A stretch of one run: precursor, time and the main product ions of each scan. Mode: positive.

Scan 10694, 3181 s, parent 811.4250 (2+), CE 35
666.2693 (132), 680.2304 (411), 681.0120 (145), 722.9851 (130), 736.9372 (999), 788.3879 (137), 793.5801 (104), 1066.4668 (61), 1164.5309 (70), 1165.4871 (169)

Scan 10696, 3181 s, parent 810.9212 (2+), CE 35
680.1066 (933), 722.6108 (228), 736.3460 (999), 737.0096 (733), 787.7568 (138), 788.4566 (183), 793.5422 (153), 1065.4617 (136), 1164.4692 (267), 1165.4537 (152)

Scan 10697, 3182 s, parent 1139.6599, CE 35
1010.4906 (40), 1053.5491 (26), 1081.5703 (999), 1082.6110 (29), 1111.5372 (29), 1121.5677 (385)

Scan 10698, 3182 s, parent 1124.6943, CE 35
995.6874 (66), 1038.5859 (38), 1066.5339 (999), 1067.7185 (37), 1096.5868 (29), 1106.5918 (206)

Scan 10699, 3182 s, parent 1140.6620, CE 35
1010.6296 (28), 1011.5990 (38), 1054.6278 (28), 1081.5793 (492), 1082.5656 (999), 1083.6385 (24), 1112.5615 (28), 1121.5898 (167), 1122.5746 (470)

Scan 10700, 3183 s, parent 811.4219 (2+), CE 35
666.2177 (159), 680.2323 (513), 680.8796 (142), 722.7993 (100), 736.7723 (999), 737.5744 (356), 788.2913 (175), 793.6656 (100), 1165.5098 (177), 1222.5616 (93)

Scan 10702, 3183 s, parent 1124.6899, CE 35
864.5082 (21), 994.7286 (37), 995.7135 (65), 1038.6780 (40), 1065.6422 (358), 1066.6245 (999), 1067.5830 (34), 1096.7072 (39), 1105.6630 (80), 1106.6437 (252)

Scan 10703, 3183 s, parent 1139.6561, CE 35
1010.5011 (33), 1053.5415 (22), 1081.5670 (999), 1082.6038 (28), 1111.5200 (34), 1121.5547 (388)

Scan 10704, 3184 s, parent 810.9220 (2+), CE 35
666.0472 (207), 680.0403 (804), 722.5964 (176), 736.3469 (999), 737.0041 (620), 788.0504 (229), 793.4492 (123), 1065.3900 (124), 1164.5527 (266), 1165.5461 (137)

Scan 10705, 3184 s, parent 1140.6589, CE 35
1010.6250 (36), 1011.5925 (33), 1054.6609 (29), 1081.6016 (665), 1082.5875 (999), 1083.5183 (27), 1112.6671 (31), 1121.6345 (254), 1122.5964 (394)

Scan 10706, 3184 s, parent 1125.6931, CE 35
995.6304 (63), 996.5974 (74), 1038.5586 (27), 1039.6112 (39), 1066.5679 (945), 1067.6038 (999), 1096.6370 (27), 1097.6023 (38), 1106.6312 (207), 1107.6169 (290)

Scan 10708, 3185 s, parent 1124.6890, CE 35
994.7261 (42), 995.6333 (65), 1038.6331 (35), 1065.5784 (395), 1066.5710 (999), 1067.6857 (31), 1096.6604 (39), 1105.7603 (94), 1106.6393 (225)

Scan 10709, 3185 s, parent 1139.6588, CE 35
1010.4932 (39), 1053.6289 (30), 1081.5192 (999), 1082.5508 (34), 1111.6089 (21), 1121.5710 (391)

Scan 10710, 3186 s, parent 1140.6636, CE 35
1010.5828 (45), 1011.5695 (36), 1053.6025 (30), 1054.6227 (33), 1081.5265 (959), 1082.5669 (999), 1111.5093 (28), 1112.5758 (24), 1121.5527 (357), 1122.5386 (404)

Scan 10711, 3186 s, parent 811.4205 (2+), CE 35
666.3847 (144), 680.1881 (345), 680.9504 (155), 722.9210 (155), 736.8885 (999), 788.2787 (116), 788.9514 (89), 793.6096 (78), 1066.4811 (77), 1165.5227 (128)

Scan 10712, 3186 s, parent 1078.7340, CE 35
603.4631 (768), 685.3488 (451), 722.8681 (687), 749.6974 (704), 962.2192 (626), 966.2465 (443), 980.2847 (547), 987.8098 (592), 1051.6346 (999), 1063.0936 (642)

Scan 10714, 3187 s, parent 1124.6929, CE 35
994.6155 (25), 995.6292 (69), 1038.5371 (39), 1065.8213 (314), 1066.6194 (999), 1067.5975 (33), 1096.6677 (32), 1105.8356 (51), 1106.5950 (262)

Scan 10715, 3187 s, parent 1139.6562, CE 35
1010.4302 (37), 1053.5527 (26), 1081.5659 (999), 1082.5944 (31), 1111.6621 (32), 1121.5388 (377)

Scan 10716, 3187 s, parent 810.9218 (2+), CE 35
666.0200 (151), 679.7753 (292), 680.4818 (258), 723.1616 (81), 736.5573 (999), 737.3851 (112), 788.1400 (208), 1065.4059 (89), 1164.5676 (183), 1165.5540 (85)

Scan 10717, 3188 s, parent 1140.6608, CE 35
1011.5645 (42), 1053.7689 (20), 1054.7151 (27), 1081.6417 (542), 1082.5732 (999), 1083.5432 (22), 1112.6440 (29), 1121.6053 (205), 1122.5996 (389)

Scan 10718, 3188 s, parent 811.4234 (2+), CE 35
666.1463 (112), 680.2524 (487), 681.0279 (181), 722.8824 (135), 736.8362 (999), 737.5467 (280), 788.5428 (233), 793.7731 (101), 1164.5358 (78), 1165.5231 (172)

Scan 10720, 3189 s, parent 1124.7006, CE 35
864.4943 (31), 995.7057 (78), 1038.6246 (36), 1065.7960 (304), 1066.6265 (999), 1067.6746 (25), 1096.5278 (31), 1105.7211 (54), 1106.6079 (254)

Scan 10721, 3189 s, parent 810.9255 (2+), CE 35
666.0425 (187), 679.7639 (513), 680.5443 (432), 736.2859 (999), 736.9797 (825), 787.8066 (175), 788.5779 (153), 793.2035 (133), 1164.4583 (292), 1221.5339 (144)

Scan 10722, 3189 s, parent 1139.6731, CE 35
1010.5629 (37), 1053.5636 (33), 1081.5472 (999), 1082.6381 (35), 1111.5553 (35), 1121.5710 (390)

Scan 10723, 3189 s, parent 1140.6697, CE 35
1010.5293 (29), 1011.5554 (42), 1054.6414 (28), 1081.5830 (668), 1082.5951 (999), 1112.6219 (31), 1121.5568 (224), 1122.5702 (428)

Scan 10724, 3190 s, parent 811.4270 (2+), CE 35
666.2022 (109), 680.2493 (387), 680.9818 (137), 722.8772 (156), 728.2094 (65), 736.9498 (999), 788.5297 (213), 793.9849 (81), 1164.4946 (79), 1165.5356 (161)

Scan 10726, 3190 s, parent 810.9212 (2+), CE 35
666.4656 (81), 679.8126 (308), 680.4807 (267), 722.5754 (124), 736.5734 (999), 737.3978 (114), 788.1113 (182), 1164.5183 (191), 1165.5232 (87), 1221.5062 (79)

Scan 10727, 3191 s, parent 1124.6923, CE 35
864.5786 (22), 994.5527 (43), 995.5751 (78), 1038.6267 (43), 1065.7313 (570), 1066.6117 (999), 1067.7354 (28), 1096.5220 (41), 1105.7316 (117), 1106.6450 (253)

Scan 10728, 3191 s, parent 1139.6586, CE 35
1010.5344 (32), 1053.5417 (29), 1081.5223 (999), 1082.5721 (27), 1111.6726 (32), 1121.5812 (386)

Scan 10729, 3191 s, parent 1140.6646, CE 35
1010.5425 (47), 1011.6943 (38), 1053.6082 (31), 1054.6638 (23), 1081.6145 (999), 1082.5779 (850), 1111.5793 (27), 1112.6018 (26), 1121.6163 (395), 1122.5840 (361)

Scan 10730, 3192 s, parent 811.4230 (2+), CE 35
666.4632 (120), 679.7563 (80), 680.4905 (593), 723.0124 (204), 736.7653 (999), 737.4853 (419), 788.5292 (189), 793.6583 (106), 1066.5205 (82), 1165.5251 (177)

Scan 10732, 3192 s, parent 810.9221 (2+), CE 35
665.7961 (72), 680.0208 (489), 722.6133 (121), 736.5163 (999), 737.3969 (112), 788.1214 (185), 1065.4866 (88), 1164.4637 (173), 1165.5161 (97), 1221.5237 (66)

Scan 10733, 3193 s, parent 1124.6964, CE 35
994.7297 (33), 995.6194 (68), 1038.7092 (35), 1062.7424 (24), 1065.8022 (296), 1066.6243 (999), 1067.6823 (36), 1096.6249 (36), 1105.8619 (63), 1106.6414 (253)

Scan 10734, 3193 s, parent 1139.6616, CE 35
1010.5229 (36), 1053.6550 (24), 1081.6003 (999), 1082.7090 (24), 1111.5188 (29), 1121.5898 (401)

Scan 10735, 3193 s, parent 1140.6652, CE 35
1010.5439 (38), 1011.5010 (41), 1054.5952 (32), 1081.5403 (632), 1082.5620 (999), 1111.6007 (20), 1121.6003 (239), 1122.5922 (410)

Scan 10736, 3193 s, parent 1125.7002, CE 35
995.6177 (36), 996.6509 (71), 1039.6619 (34), 1065.8523 (51), 1066.7876 (411), 1067.6187 (999), 1068.6589 (32), 1097.6157 (56), 1106.7534 (80), 1107.6869 (302)

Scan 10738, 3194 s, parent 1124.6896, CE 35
864.5242 (23), 994.5969 (39), 995.5988 (73), 1038.6143 (39), 1065.6472 (475), 1066.6146 (999), 1067.5696 (28), 1096.6372 (42), 1105.7383 (129), 1106.6376 (240)

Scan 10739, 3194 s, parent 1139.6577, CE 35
1010.5054 (40), 1053.5305 (31), 1081.5984 (999), 1082.5891 (30), 1111.6665 (21), 1121.5212 (400)

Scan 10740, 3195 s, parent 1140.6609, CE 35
1010.5139 (35), 1011.6311 (40), 1053.5890 (26), 1054.6105 (29), 1081.5938 (910), 1082.5768 (999), 1111.4673 (28), 1112.6273 (22), 1121.5958 (362), 1122.5731 (393)

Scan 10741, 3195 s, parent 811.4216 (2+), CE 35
666.2597 (161), 680.2322 (526), 680.9870 (189), 722.7958 (111), 736.7869 (999), 737.4673 (324), 788.3246 (172), 793.6079 (91), 1066.4025 (82), 1165.5028 (200)

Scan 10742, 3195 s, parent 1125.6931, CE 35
865.3961 (21), 995.8179 (44), 996.6902 (54), 1039.6267 (39), 1066.5778 (419), 1067.5980 (999), 1068.6586 (24), 1097.6477 (33), 1106.6392 (76), 1107.6384 (260)

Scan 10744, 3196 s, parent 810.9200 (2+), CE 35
666.1646 (229), 679.8065 (472), 680.4670 (443), 722.4998 (167), 736.2990 (999), 736.9622 (938), 787.8848 (237), 788.5318 (214), 1164.4552 (291), 1165.5033 (177)

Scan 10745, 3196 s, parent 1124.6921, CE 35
994.5935 (53), 995.6138 (65), 1037.5961 (23), 1038.6038 (46), 1065.6418 (608), 1066.6143 (999), 1067.5691 (31), 1096.6440 (38), 1105.6443 (117), 1106.6450 (259)

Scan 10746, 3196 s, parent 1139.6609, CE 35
1010.4622 (35), 1053.5553 (33), 1081.5250 (999), 1082.4977 (33), 1111.5959 (24), 1121.6218 (377)

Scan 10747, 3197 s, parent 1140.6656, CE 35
1010.5879 (26), 1011.6550 (38), 1054.5968 (25), 1081.5621 (414), 1082.5519 (999), 1112.6260 (35), 1121.6737 (179), 1122.5533 (375)

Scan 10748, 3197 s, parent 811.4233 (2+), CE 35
666.1974 (99), 680.2432 (383), 681.0101 (127), 722.7855 (114), 736.9490 (999), 788.5547 (175), 794.0362 (71), 1164.6210 (75), 1165.5632 (148), 1222.4777 (73)

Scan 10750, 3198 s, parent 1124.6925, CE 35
994.5626 (43), 995.5535 (70), 1038.6410 (33), 1065.5675 (598), 1066.5781 (999), 1067.6191 (28), 1095.6880 (29), 1096.6394 (38), 1105.6296 (135), 1106.6213 (256)

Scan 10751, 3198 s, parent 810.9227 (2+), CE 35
666.1006 (171), 679.7990 (259), 680.4981 (274), 722.6314 (157), 736.5673 (999), 737.4968 (83), 788.1509 (189), 1164.4830 (179), 1165.4980 (103), 1221.5376 (79)

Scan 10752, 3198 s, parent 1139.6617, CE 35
1010.4039 (42), 1053.5347 (31), 1081.5057 (999), 1082.6604 (24), 1111.5682 (35), 1121.5596 (368)

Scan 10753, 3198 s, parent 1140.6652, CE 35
1011.4968 (36), 1054.5526 (32), 1081.5704 (294), 1082.5771 (999), 1083.6487 (33), 1112.6991 (26), 1121.7131 (125), 1122.5891 (384)

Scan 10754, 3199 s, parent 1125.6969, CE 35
995.6135 (47), 996.5874 (71), 1039.6304 (29), 1066.5962 (520), 1067.6177 (999), 1068.6293 (24), 1097.5460 (34), 1106.7222 (132), 1107.6340 (251)

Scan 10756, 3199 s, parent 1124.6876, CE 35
864.5476 (23), 994.6359 (34), 995.5841 (72), 1038.6257 (39), 1065.6372 (372), 1066.6033 (999), 1067.5903 (29), 1096.6193 (37), 1105.5955 (59), 1106.6039 (272)

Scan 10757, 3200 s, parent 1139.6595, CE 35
1010.5859 (44), 1053.4854 (21), 1081.5203 (999), 1082.5081 (31), 1111.5549 (31), 1121.5852 (367)

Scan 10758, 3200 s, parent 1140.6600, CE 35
1011.6550 (36), 1054.5808 (29), 1081.5725 (259), 1082.5867 (999), 1083.5486 (21), 1112.7002 (24), 1121.6676 (116), 1122.6111 (418)

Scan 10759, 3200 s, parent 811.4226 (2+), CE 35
666.5011 (84), 680.1968 (350), 680.9161 (153), 722.8759 (148), 736.9346 (999), 737.9418 (62), 788.3350 (126), 793.6052 (88), 1164.5065 (57), 1165.5078 (169)

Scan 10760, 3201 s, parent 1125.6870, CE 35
995.5725 (63), 996.5745 (70), 1039.7393 (37), 1065.9600 (130), 1066.6587 (743), 1067.6072 (999), 1096.6083 (29), 1097.6082 (37), 1106.6006 (195), 1107.6459 (269)

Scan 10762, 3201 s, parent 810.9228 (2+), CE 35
665.9930 (222), 680.0246 (875), 722.3199 (128), 723.1284 (139), 736.2936 (999), 736.9713 (918), 787.7989 (141), 788.4664 (159), 1164.4972 (278), 1165.5387 (169)

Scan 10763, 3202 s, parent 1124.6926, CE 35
994.5583 (46), 995.5874 (69), 1038.5538 (42), 1065.6387 (611), 1066.6096 (999), 1067.4866 (30), 1095.5742 (24), 1096.7125 (35), 1105.6293 (133), 1106.6226 (255)

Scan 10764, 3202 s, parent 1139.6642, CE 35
1010.6034 (43), 1081.5599 (999), 1082.5793 (45), 1111.6019 (27), 1121.5693 (382)

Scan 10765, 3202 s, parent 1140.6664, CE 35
1010.8655 (26), 1011.6990 (32), 1054.6040 (26), 1081.6786 (235), 1082.5865 (999), 1083.5443 (26), 1112.5973 (37), 1122.4734 (489)

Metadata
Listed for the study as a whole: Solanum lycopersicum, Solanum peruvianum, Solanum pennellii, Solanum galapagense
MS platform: LTQ-FT (Thermo Fisher Scientific)
Run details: cultivar: LA0716; organism: Solanum pennellii; tissue: fruit
Data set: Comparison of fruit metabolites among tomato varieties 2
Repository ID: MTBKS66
